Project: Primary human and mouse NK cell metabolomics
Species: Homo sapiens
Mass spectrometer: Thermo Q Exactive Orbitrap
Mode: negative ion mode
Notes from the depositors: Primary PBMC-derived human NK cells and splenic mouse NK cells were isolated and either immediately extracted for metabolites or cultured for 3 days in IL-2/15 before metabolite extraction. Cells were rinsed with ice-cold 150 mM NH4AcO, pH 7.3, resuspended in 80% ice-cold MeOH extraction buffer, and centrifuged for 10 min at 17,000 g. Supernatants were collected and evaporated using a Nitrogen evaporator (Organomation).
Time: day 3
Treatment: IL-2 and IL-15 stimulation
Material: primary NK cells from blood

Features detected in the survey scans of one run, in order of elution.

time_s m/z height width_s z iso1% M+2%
104 353.047 5.6e5 8 - - -
104 280.263 5.3e5 8 - - -
104 854.587 5.0e5 14 1 51 -
104 134.893 4.7e5 33 - - -
104 380.109 4.6e5 8 - - -
104 697.353 4.4e5 11 - - -
104 205.158 4.3e5 14 - - -
104 506.286 4.3e5 11 - - -
104 241.071 4.2e5 8 - - -
104 340.078 3.9e5 8 - - -
104 352.320 3.9e5 11 - - -
104 368.109 3.7e5 8 - - -
104 476.166 3.4e5 11 - - -
104 460.172 3.3e5 8 - - -
104 408.140 2.8e5 8 - - -
104 828.571 2.7e5 15 - - -
104 239.058 2.4e5 14 - - -
104 356.073 2.2e5 11 - - -
104 448.171 2.2e5 8 - - -
106 528.270 1.6e7 11 1 30 4
106 157.122 8.5e6 14 1 8 -
106 171.137 1.8e6 11 - - -
106 329.189 1.3e6 14 - - -
106 329.231 1.1e6 9 - - -
106 226.180 1.1e6 17 1 13 -
106 763.556 7.4e5 18 1 43 15
106 480.270 5.9e5 9 - - -
106 794.549 4.8e5 24 1 47 -
106 636.384 3.5e5 9 - - -
106 664.416 3.5e5 11 - - -
106 396.104 3.2e5 11 - - -
106 599.317 3.0e5 9 - - -
106 632.317 2.9e5 9 - - -
106 263.127 2.9e5 9 - - -
106 682.390 2.7e5 9 - - -
106 654.359 2.6e5 12 - - -
106 524.275 2.6e5 9 - - -
106 594.338 2.6e5 9 - - -
106 710.421 2.6e5 11 - - -
109 500.275 1.4e6 12 - - -
